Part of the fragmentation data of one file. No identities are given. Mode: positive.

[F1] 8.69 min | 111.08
     mass    height
-------------------
    68.86         2
    78.86         3
    81.77         4
    82.85        65
    83.92         6
    92.81       100
    93.92        10

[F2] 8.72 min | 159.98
     mass    height
-------------------
    69.83         4
    98.80        21
    99.81         5
   112.91       100
   113.89         9
   114.92        16
   116.83        16
   117.98         2
   131.91        13
   140.97         4
   141.90         5

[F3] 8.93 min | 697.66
     mass    height
-------------------
   354.08         4
   549.09         4
   550.17        27
   551.19         5
   551.98         3
   568.34        16
   569.28         3
   597.30         6
   599.26         4
   633.26         4
   651.25        10
   652.25        41
   653.30        14
   654.25         4
   678.23        35
   679.26       100
   680.20        23
   681.23         8

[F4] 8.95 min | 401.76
     mass    height
-------------------
   250.19        20
   252.13         9
   270.14        12
   288.25         9
   300.02         9
   302.16        10
   310.66        14
   341.14        13
   342.19        11
   357.03        37
   358.02        10
   365.07        17
   383.14       100
   384.15        61
   385.37        11
   391.65        20
   392.20        30
   392.82        17

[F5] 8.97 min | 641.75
     mass    height
-------------------
   453.04        19
   494.20         7
   495.21         6
   510.16         5
   511.19         5
   513.33        10
   525.24         6
   527.19         7
   543.28         6
   545.25         8
   576.21         6
   596.36        11
   597.25         9
   622.54        61
   623.13       100
   624.18        59
   625.13        10
   631.45        13

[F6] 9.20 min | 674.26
     mass    height
-------------------
   352.04         9
   378.18         8
   472.28         7
   527.28         7
   528.31         7
   546.30        21
   554.20         7
   572.24        67
   573.22        20
   611.26        72
   612.28        28
   613.24         7
   629.22        46
   630.26        17
   655.23        92
   656.27        55
   657.31       100
   658.38         7

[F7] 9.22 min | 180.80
     mass    height
-------------------
    69.82        19
    96.91         8
   111.94        17
   118.90       100
   124.89       100
   134.00        37
   134.96        11
   135.87        42
   136.99        21
   137.95        10
   139.01        21
   140.00         6
   151.94        26
   152.94        95
   153.91        60
   162.05        29
   162.94        31
   164.07         9

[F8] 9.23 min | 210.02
     mass    height
-------------------
    69.88        11
    83.83        36
   111.98         4
   124.93        68
   126.03         3
   136.04         3
   152.85        29
   163.06         3
   163.95        11
   165.07         4
   166.04        10
   166.91         8
   167.95         5
   180.98       100
   181.99        10
   190.92        15
   191.93        26
   192.93         4

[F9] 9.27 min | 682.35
     mass    height
-------------------
   552.68         3
   553.31        13
   554.31         3
   581.43        11
   582.31       100
   663.43        32
   664.37        66
   665.36         9

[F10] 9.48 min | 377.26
     mass    height
-------------------
   229.95        23
   248.13         8
   250.22        11
   261.09        59
   276.11         9
   278.93        12
   286.16        12
   331.19         9
   332.19        23
   333.09         8
   358.08       100
   359.09        70
   360.01        25
   367.40        28
   368.26        11
   370.18        37
   371.27        10
   372.32        29

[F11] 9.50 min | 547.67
     mass    height
-------------------
   264.01         6
   376.22        12
   400.25         9
   419.23        10
   449.25         6
   457.61         6
   473.49         6
   486.11         6
   488.46         5
   502.26         9
   503.08         8
   504.09         7
   510.44        10
   528.31       100
   529.22        49
   530.14        63
   531.20        16
   537.20        11

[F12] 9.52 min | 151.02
     mass    height
-------------------
    93.92         2
    94.99         3
   103.91        31
   108.01         4
   108.87         7
   109.82        35
   119.84        11
   121.97        11
   122.98         5
   127.88        11
   129.95         3
   131.94        15
   132.86       100
   133.95         6
   139.07         3

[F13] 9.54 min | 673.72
     mass    height
-------------------
   552.07        11
   572.27        23
   599.49        12
   608.17        15
   611.42        33
   612.36        10
   612.95        12
   623.54        12
   628.33        14
   629.36        25
   636.30        11
   654.24        99
   655.27       100
   656.14        33
   656.94        19
   657.60        14
   663.27        19
   664.08        10

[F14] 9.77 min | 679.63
     mass    height
-------------------
   435.21         8
   456.98        15
   491.04         4
   532.24         3
   536.12         5
   547.14         4
   550.32         6
   563.24         4
   565.32         6
   619.17         5
   634.22         8
   635.27       100
   636.37        24
   660.26        36
   661.23        41
   662.28        17
   663.29         8
   669.30         4

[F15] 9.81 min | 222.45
     mass    height
-------------------
   109.95        12
   134.96         9
   139.06        18
   162.92        32
   167.03        16
   176.09        47
   177.09        28
   178.04        33
   179.02        23
   181.03        21
   192.09        11
   192.98        36
   194.02        45
   195.05        33
   203.15        36
   204.07       100
   204.97        74
   206.00        12

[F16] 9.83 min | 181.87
     mass    height
-------------------
    69.91         6
    98.81         3
   109.04         8
   111.94         6
   118.87        29
   124.92        24
   136.00        31
   136.93         9
   137.90         4
   139.00         3
   139.87        25
   140.93         3
   152.94        28
   153.93        18
   155.01         5
   162.94         9
   163.93        10
   164.90       100

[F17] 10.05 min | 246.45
     mass    height
-------------------
   119.97        20
   129.02        10
   147.07        10
   147.98        11
   156.03        10
   185.04         8
   185.96        41
   200.05         8
   201.10         8
   202.08        12
   203.94        22
   210.07         7
   217.14       100
   218.14        33
   219.02        38
   227.11        26
   228.01        87
   229.14        46

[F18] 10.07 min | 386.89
     mass    height
-------------------
   164.98         9
   187.07         8
   224.99         9
   249.10        64
   250.06        10
   255.01         8
   274.28         9
   287.18         9
   327.02         9
   342.12        19
   342.93        17
   351.21        10
   359.18        10
   368.09        83
   369.11       100
   370.14        29
   377.48        26
   378.51        14

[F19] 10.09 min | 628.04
     mass    height
-------------------
   229.13         7
   383.13       100
   399.08         4
   467.27         2
   481.24         2
   508.16         3
   512.36         9
   530.24         7
   583.20         5
   584.14         2
   591.25         2
   609.14        20
   610.14        16
   611.23         5
   618.12         3

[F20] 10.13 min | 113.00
     mass    height
-------------------
    55.55         3
    67.00         5
    67.78         8
    69.01        22
    69.94       100
    83.92        55
    85.04         7
    93.96        10
    95.05         7
    96.07        19

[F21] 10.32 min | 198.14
     mass    height
-------------------
    69.92         4
    80.91         4
   122.95         8
   136.93         4
   137.92        38
   140.95         4
   150.97         5
   152.01        12
   152.92        13
   154.01       100
   154.92        24
   167.93         8
   169.00        50
   169.96         8
   178.94        26
   179.93        20
   180.97        81
   182.09         8

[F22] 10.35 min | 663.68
     mass    height
-------------------
   423.11        11
   440.89        84
   475.10        15
   486.17        16
   531.23        15
   533.24        17
   548.16        17
   549.29        30
   550.25        16
   551.31        11
   605.18        13
   618.27        30
   619.21        20
   620.18        12
   644.31        78
   645.23       100
   646.19        71
   647.21        17

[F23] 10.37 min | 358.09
     mass    height
-------------------
   130.03        11
   146.99        10
   226.08         9
   229.10        15
   244.16        10
   267.94         8
   273.01         9
   283.24         8
   312.26         9
   313.10        13
   314.22        14
   314.94         9
   321.14         7
   339.09       100
   340.08        73
   341.19        25
   348.07        15
   348.89        16

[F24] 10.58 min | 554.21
     mass    height
-------------------
   211.04         8
   212.05         9
   229.15         8
   244.07        44
   325.16        69
   326.15       100
   327.19        17
   343.14        62
   344.16        12
   406.22         8
   425.17         8
   439.21        17
   440.19        34
   441.15        12
   510.37         9
   535.14        36
   536.13        58
   537.16        29

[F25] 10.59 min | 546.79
     mass    height
-------------------
   366.16        38
   385.21        15
   399.01        21
   417.13        14
   419.17        37
   427.32        20
   431.14        13
   449.27        25
   484.38        18
   501.25        16
   502.28        32
   503.31        21
   527.26       100
   528.27        82
   529.16        37
   530.14        85
   536.26        13
   536.81        16

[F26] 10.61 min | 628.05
     mass    height
-------------------
   229.18        10
   383.14       100
   384.29         3
   399.22         4
   467.26         4
   499.32         2
   512.28         7
   513.22         3
   529.27         2
   530.24         6
   583.28         5
   585.15         2
   592.33         3
   609.09        19
   609.61         6
   610.17        13
   611.27         4
   618.29         2

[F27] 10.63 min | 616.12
     mass    height
-------------------
   247.13        15
   351.22         5
   358.18         4
   369.26        10
   376.09         8
   465.32         3
   483.32         3
   500.28        16
   518.26        25
   554.28         5
   555.32         4
   557.31         5
   571.31         6
   580.37        15
   597.22       100
   598.18        39
   599.22         8
   605.94         3

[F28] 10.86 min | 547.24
     mass    height
-------------------
   264.09        15
   366.01        16
   381.10        13
   399.15        11
   401.24        12
   417.33        11
   418.16        13
   419.16        40
   431.26        15
   449.32        43
   484.18        17
   502.24        29
   528.18       100
   529.15        65
   530.14        99
   531.14        20
   536.76        12
   537.37        14

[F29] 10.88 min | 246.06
     mass    height
-------------------
   119.91        19
   129.05        11
   147.08        14
   148.02        14
   156.02         8
   181.08        18
   184.99        20
   185.92        34
   200.11         8
   202.09         7
   202.99        12
   203.95        17
   217.05       100
   218.06        29
   219.10        14
   227.00        53
   228.05        90
   229.07        25

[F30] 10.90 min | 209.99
     mass    height
-------------------
    69.83        10
    83.88        39
   111.97         5
   124.92        73
   125.93         5
   146.00         3
   152.86        34
   164.01         9
   165.05         5
   166.05        11
   166.99         8
   167.91         5
   168.93         3
   180.97       100
   182.07        15
   191.00        12
   191.95        29
   193.02         7

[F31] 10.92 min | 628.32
     mass    height
-------------------
   229.08         7
   383.17       100
   384.15        10
   385.19         3
   399.22         4
   467.14         3
   508.28         2
   511.28         2
   512.19         7
   513.19         3
   530.12         4
   583.26         4
   585.23         3
   609.25        17
   610.19        17
   611.14         7

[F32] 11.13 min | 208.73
     mass    height
-------------------
    69.83         9
    83.86        40
   112.02         5
   124.91        75
   135.97         4
   148.96         4
   152.95        29
   162.08         4
   163.13         7
   164.05        10
   165.93        10
   167.03        13
   180.09         7
   181.00       100
   189.86        52
   190.87        24
   191.90        17
   193.04         3

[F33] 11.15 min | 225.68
     mass    height
-------------------
   129.03         4
   130.01         3
   134.94         3
   141.05         2
   164.88         5
   169.04         5
   179.11         4
   180.00         2
   195.01         6
   197.07        20
   198.12         3
   206.95        22
   208.00        11
   209.03       100

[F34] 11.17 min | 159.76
     mass    height
-------------------
    69.85         3
    98.80        21
    99.87         5
   112.94       100
   113.89         8
   114.88        14
   116.82        16
   130.83         2
   132.00        11
   140.88         5
   141.90         5

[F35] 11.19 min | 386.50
     mass    height
-------------------
   175.11        11
   215.14        19
   249.01        50
   268.15        18
   286.14        12
   287.11        21
   325.20        13
   341.22        12
   342.05        22
   350.24        14
   355.10        13
   355.99        11
   367.14        98
   368.06       100
   369.15        40
   376.07        22
   376.77        27
   377.46        16

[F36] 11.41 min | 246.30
     mass    height
-------------------
   119.92        23
   147.08        15
   147.98        20
   156.01        10
   181.00        24
   184.85        11
   185.92        13
   199.11         9
   200.15         8
   201.04         9
   202.91        12
   203.88         9
   217.09       100
   217.95        15
   219.00        16
   226.96        66
   228.03        60
   229.04        29

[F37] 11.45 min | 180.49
     mass    height
-------------------
    69.90         9
    83.93        11
   118.86        90
   124.92        88
   133.97        44
   135.06        11
   135.84        61
   136.89        37
   137.99        15
   138.95        16
   151.05        10
   152.02        35
   152.99       100
   153.90        97
   156.91         6
   162.09        47
   163.10        32
   164.02         8

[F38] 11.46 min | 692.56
     mass    height
-------------------
   435.30         6
   545.11        12
   562.25         9
   563.18         7
   576.36        23
   577.32         7
   578.21        10
   578.99         5
   627.32        14
   631.19         6
   647.20        15
   655.41         5
   661.29         8
   673.20        57
   674.23       100
   675.22        36
   676.13         6
   681.85         8

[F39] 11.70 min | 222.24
     mass    height
-------------------
   109.98        12
   117.93         9
   129.01        10
   162.89        15
   174.99        41
   176.07        48
   176.98        64
   178.02        31
   179.02        20
   181.00        14
   193.00        30
   194.08        24
   195.13        14
   203.06        77
   203.92       100
   205.05        45
   206.08        10
   212.96        12

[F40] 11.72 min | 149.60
     mass    height
-------------------
   101.90         4
   102.96        10
   104.04         3
   106.94         2
   107.96        21
   119.96        11
   120.90        59
   122.00        10
   130.89       100
   131.88        54
   133.03        10

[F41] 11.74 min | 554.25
     mass    height
-------------------
   212.07        10
   244.12        53
   309.13        10
   325.21        78
   326.16        58
   343.13        69
   422.22        10
   424.18        11
   438.31        13
   439.25        23
   440.19        71
   441.21         9
   509.33        11
   510.25        10
   535.19        82
   536.18       100
   537.19        26
   543.74        14

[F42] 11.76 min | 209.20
     mass    height
-------------------
    69.81        13
    83.86        40
   110.00         4
   124.86        70
   136.05         5
   148.92         5
   152.87        32
   162.99         5
   164.06         9
   165.93        12
   166.96        10
   167.87         8
   179.90         7
   180.99       100
   182.04        11
   189.85        34
   190.92        24
   191.98        29

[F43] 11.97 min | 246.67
     mass    height
-------------------
   129.03        18
   132.95         7
   155.97        14
   182.08         7
   185.94        50
   187.07         9
   200.09         7
   201.11        10
   202.09        12
   203.90        24
   216.10         6
   217.06        11
   218.07        47
   219.00        41
   222.87         6
   228.03       100
   229.03        66
   230.14         5

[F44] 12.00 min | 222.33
     mass    height
-------------------
   117.00         9
   133.86        12
   136.04        10
   163.00        14
   174.98        33
   175.99        50
   177.06        58
   178.04        27
   179.02        19
   181.08         9
   193.03        41
   194.03        22
   195.04        11
   203.04        59
   204.00       100
   204.95        46
   206.12        11
   212.35         9

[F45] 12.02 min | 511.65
     mass    height
-------------------
   229.11        10
   330.12        10
   331.05        15
   348.92        12
   365.04        54
   381.00        11
   382.12        22
   396.22         9
   414.19        10
   465.21        11
   466.21        12
   468.23         9
   476.20        12
   492.19        31
   493.11       100
   494.11        98
   495.27        11
   501.87        14

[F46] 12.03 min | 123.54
     mass    height
-------------------
    80.82        10
    81.70        67
    82.84        27
    94.85       100
    95.93        16
    99.91        10
   100.88        12
   105.88         8

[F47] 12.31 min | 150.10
     mass    height
-------------------
    80.92         3
    92.89         7
   101.95         5
   102.84        14
   104.00         8
   106.85         8
   107.88        11
   119.79         7
   120.88        40
   121.86         9
   122.98         2
   129.99         2
   130.88       100
   131.93        41
   132.85        32

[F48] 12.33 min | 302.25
     mass    height
-------------------
   155.03         7
   186.03         9
   205.00         8
   217.01        27
   241.08         7
   242.95        31
   244.01         7
   245.07        28
   255.97        14
   256.97         7
   258.95       100
   259.98        16
   270.87         6
   273.07         7
   283.05        72
   284.10        62
   285.10        17
   292.48         7

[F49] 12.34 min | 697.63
     mass    height
-------------------
   354.12         9
   453.24         4
   550.15        36
   551.26        10
   568.23        17
   597.43         5
   634.48         5
   651.34        12
   652.29        30
   653.42        10
   654.33         4
   666.36         5
   667.94         4
   674.30         5
   678.13        49
   679.20       100
   680.22        31
   687.42         7

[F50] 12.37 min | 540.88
     mass    height
-------------------
   360.01        19
   394.07        13
   403.22        46
   404.18        12
   411.27        15
   421.15        12
   425.21        18
   427.13        15
   479.31        15
   496.14        22
   497.07        15
   518.10        11
   521.32        28
   522.17       100
   523.22        58
   524.30        16
   530.76        21
   531.30        24

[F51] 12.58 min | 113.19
     mass    height
-------------------
    56.86         3
    67.92         3
    68.85        10
    69.85        88
    70.87         6
    71.88        25
    82.83       100
    83.90        99
    84.97        51
    85.96        30
    93.91        12
    94.88        85
    95.93        36

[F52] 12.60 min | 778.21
     mass    height
-------------------
   435.21         6
   462.39         6
   549.27         8
   575.26       100
   576.37        14
   631.25         6
   646.13         6
   662.37         4
   663.39         4
   664.31        11
   717.29         3
   733.29         7
   734.27         6
   741.40         9
   747.29         6
   759.19        59
   760.28        33
   761.27         9

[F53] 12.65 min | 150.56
     mass    height
-------------------
   103.86        30
   108.86         5
   109.94         3
   119.82        15
   121.91        11
   122.92         3
   131.88        12
   132.80       100

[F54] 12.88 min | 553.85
     mass    height
-------------------
   244.15        13
   324.21         7
   325.11        23
   326.19        22
   343.22        28
   424.16        10
   437.11        21
   438.21         8
   439.15       100
   440.14        35
   455.24        12
   508.19         9
   509.33         7
   534.22        39
   535.18        66
   536.11        47
   537.06        14
   543.49         9

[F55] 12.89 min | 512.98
     mass    height
-------------------
   230.08         4
   231.13         4
   271.95         7
   290.01         5
   296.12         9
   332.09         5
   350.09         6
   365.18         5
   380.98        11
   383.23         6
   400.29        10
   416.17        14
   468.10        12
   469.23         5
   494.07       100
   495.10        42
   496.14        18
   503.10         5

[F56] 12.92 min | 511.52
     mass    height
-------------------
   229.06         8
   288.94         7
   330.03        10
   330.97        11
   349.08         6
   364.14        10
   365.07        10
   382.10        17
   383.17         6
   396.03         6
   465.17         8
   466.33         9
   467.19         6
   475.21         7
   476.14        16
   492.15        33
   493.19       100
   494.15        42

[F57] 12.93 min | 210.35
     mass    height
-------------------
    69.92        10
    83.88        46
   112.00         5
   124.92        81
   126.01         6
   146.02         6
   152.86        35
   164.00        10
   164.93         5
   165.96        12
   167.05         7
   169.03         8
   181.03       100
   182.01        21
   183.13         6
   191.03         6
   192.01        31
   193.01        14

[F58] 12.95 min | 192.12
     mass    height
-------------------
   148.00       100
   148.95         9
   163.14         4
   164.01        20
   164.96        12
   173.99         8

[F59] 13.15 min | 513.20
     mass    height
-------------------
   289.97         6
   296.10        10
   332.09         7
   350.07         9
   365.11         7
   366.15         7
   380.96        11
   397.23         6
   398.20         9
   399.08         6
   400.23         6
   416.23         6
   468.20        14
   469.25         5
   494.05       100
   495.01        48
   496.07        19
   503.00         8

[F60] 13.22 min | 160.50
     mass    height
-------------------
    98.86         4
   100.02         8
   101.00         2
   112.00         2
   112.88        18
   113.93       100
   114.99         5
   116.01        14
   116.87         6
   117.94        19
   118.97         5
   129.91         2
   131.96        21
   133.02        20
   142.05        23
   143.06        11
   144.00         3
   145.09         3

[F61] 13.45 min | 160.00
     mass    height
-------------------
    69.92         3
    98.80        11
    99.84         5
   112.90       100
   113.82         7
   114.93        13
   116.90        15
   132.00         7
   140.96         3
   141.90         3

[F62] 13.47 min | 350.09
     mass    height
-------------------
   205.05         4
   230.04        21
   259.17        13
   260.00        17
   269.12         5
   288.09         9
   289.03        22
   290.03        58
   305.14        14
   306.19        13
   307.18         6
   314.12         5
   331.09        46
   331.99       100
   333.21        29
   334.42         5
   340.18        11
   340.98        19

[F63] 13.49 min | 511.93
     mass    height
-------------------
   229.09        22
   271.03         9
   288.92        24
   296.15         9
   331.10        26
   349.10        15
   365.14        24
   383.20        17
   396.11        11
   400.03        11
   414.14        14
   467.18        10
   468.25        10
   489.08        11
   493.16        69
   494.15       100
   495.26        11
   502.14        15

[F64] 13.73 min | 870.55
     mass    height
-------------------
   501.06        14
   639.45         7
   723.09        53
   723.95        11
   750.28         7
   755.55         9
   756.45         9
   770.19        10
   781.82         9
   796.42        13
   820.52        12
   825.28        24
   826.39        24
   847.57         8
   851.10       100
   851.82        53
   852.35        77
   853.28        28

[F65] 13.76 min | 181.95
     mass    height
-------------------
    66.80         8
    69.78         8
    94.89         5
    98.87         8
   108.92        28
   112.02         4
   118.88        39
   124.88        20
   135.94        30
   136.91        16
   139.91        10
   140.97         6
   152.93        23
   153.94        34
   155.01        24
   163.04         7
   163.98        14
   164.90       100

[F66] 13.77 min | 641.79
     mass    height
-------------------
   401.24        10
   453.08        14
   496.14         7
   512.29        10
   513.27        13
   525.35         9
   527.27        15
   543.31        16
   576.34        12
   596.35        17
   597.23        12
   598.17         8
   606.19         6
   622.34        69
   623.15       100
   624.17        86
   625.18        32
   631.39        11

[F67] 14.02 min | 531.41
     mass    height
-------------------
   229.02        30
   248.09        17
   286.17        12
   291.15        15
   302.20        19
   307.98        16
   376.28        18
   383.06        16
   384.16        16
   399.22        16
   402.29        12
   416.10        12
   441.22        13
   487.15        13
   512.13       100
   513.16        78
   514.09        37
   521.06        19

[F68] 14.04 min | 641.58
     mass    height
-------------------
   453.04        17
   513.21        12
   526.18         4
   527.25         7
   543.28         8
   544.40         4
   545.21         6
   576.36         6
   577.32         3
   596.30         6
   597.26         5
   598.44         4
   604.38         4
   605.18         6
   622.22        22
   623.04       100
   624.19        48
   625.13         9

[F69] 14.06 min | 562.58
     mass    height
-------------------
   200.93        11
   319.17        16
   415.05        14
   433.21        12
   443.24        24
   446.22        16
   461.67        11
   501.19        11
   517.32        36
   518.29        24
   519.14        18
   525.62        11
   531.25        16
   543.20        73
   544.10       100
   545.09        55
   546.20        21
   552.43        15

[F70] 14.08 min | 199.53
     mass    height
-------------------
    69.94         4
   114.96         5
   138.00        11
   139.00        32
   142.95         6
   153.09        24
   154.04        26
   154.99        66
   155.97        24
   157.12         4
   168.94         9
   169.92        40
   171.06        30
   171.93        10
   180.95       100
   181.95        74
   183.09        14
   190.94        60

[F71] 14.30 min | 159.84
     mass    height
-------------------
    69.89         3
    83.90         2
    98.78        15
    99.86         5
   112.89       100
   113.94         9
   114.91        14
   116.88        16
   131.89         8
   140.88         4
   141.98         3

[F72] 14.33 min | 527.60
     mass    height
-------------------
   245.01        33
   304.93        23
   341.19        10
   342.18        14
   347.07        10
   365.02        32
   381.12        16
   398.12        14
   399.04        10
   413.14         8
   482.30        11
   483.23         8
   508.14        40
   509.17       100
   510.06        92
   511.07        23
   517.20         8
   517.98         9

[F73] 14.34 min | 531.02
     mass    height
-------------------
   229.08        75
   248.11        18
   286.13        17
   302.15        30
   307.95        12
   338.82        29
   350.04        23
   376.20        31
   383.21        16
   398.70        29
   399.33        15
   401.23        13
   402.27        12
   470.12        12
   486.09        18
   512.17       100
   513.19        76
   514.29        32

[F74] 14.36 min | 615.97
     mass    height
-------------------
   247.07        23
   351.25         8
   358.11         7
   369.24        13
   376.17         9
   483.14         6
   500.29        13
   501.20         6
   518.30        24
   519.30         9
   557.19         8
   571.21         8
   572.20         6
   580.21        15
   581.25         7
   597.21       100
   598.25        51
   599.38        15

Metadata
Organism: Streptomyces coelicolor
Instrument: LTQ FT
Preparation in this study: nanoDESI-MS directly from colonies on agar; polar and non-polar extraction solvents; LTQ FT instrument.
Sample: method: nanoDESI-MS polar; time: day 4; material: colony on agar; treatment: untreated control
Data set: Streptomyces coelicolor vs. bacterial signaling molecules
